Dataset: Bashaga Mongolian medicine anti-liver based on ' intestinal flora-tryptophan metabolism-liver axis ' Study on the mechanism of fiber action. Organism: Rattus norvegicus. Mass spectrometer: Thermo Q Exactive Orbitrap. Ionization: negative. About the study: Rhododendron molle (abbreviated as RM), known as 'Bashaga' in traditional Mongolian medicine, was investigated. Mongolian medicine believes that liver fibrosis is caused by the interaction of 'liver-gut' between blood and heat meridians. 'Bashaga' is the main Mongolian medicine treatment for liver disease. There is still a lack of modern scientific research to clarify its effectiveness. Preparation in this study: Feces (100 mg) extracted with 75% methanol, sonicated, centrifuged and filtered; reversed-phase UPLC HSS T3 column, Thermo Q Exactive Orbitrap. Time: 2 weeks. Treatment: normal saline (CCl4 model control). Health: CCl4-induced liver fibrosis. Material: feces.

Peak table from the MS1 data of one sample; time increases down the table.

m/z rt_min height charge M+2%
263.1403 2.93 1.2e5 - -
261.1244 2.93 1.2e5 - -
255.0513 2.93 8.6e4 - -
225.0764 2.93 8.2e4 - -
330.0654 2.93 8.1e4 - -
267.0987 2.93 8.0e4 - -
232.1188 2.93 6.4e4 - -
167.0342 2.93 6.4e4 - -
312.0550 2.93 6.0e4 - -
224.0197 2.93 5.3e4 - -
193.0535 2.93 5.1e4 - -
536.2072 2.96 3.9e5 - -
301.1294 2.96 2.9e5 - -
472.2765 2.96 2.6e5 - -
135.8937 2.96 2.0e5 - -
277.1228 2.96 2.0e5 - -
485.1124 2.96 1.9e5 - -
277.0752 2.96 1.9e5 - -
181.0499 2.96 1.6e5 - -
435.1301 2.96 1.2e5 - -
389.0907 2.96 9.7e4 - -
471.1334 2.96 8.9e4 - -
345.0650 2.96 8.5e4 - -
227.1034 2.96 7.9e4 - -
222.0767 2.96 7.7e4 - -
455.2866 2.96 7.2e4 - -
321.1097 2.96 5.7e4 - -
335.2075 2.96 5.0e4 - -
393.1219 2.96 4.8e4 - -
255.0621 2.96 4.2e4 - -
271.1188 3.00 3.8e5 - -
361.0958 3.00 3.8e5 - -
257.1030 3.00 3.8e5 - -
271.0471 3.00 3.8e5 - -
287.9606 3.00 3.7e5 - -
466.0101 3.00 3.6e5 - -
161.0472 3.00 3.3e5 - -
114.9329 3.00 3.2e5 - -
289.1117 3.00 3.1e5 - -
259.0721 3.00 2.6e5 - -
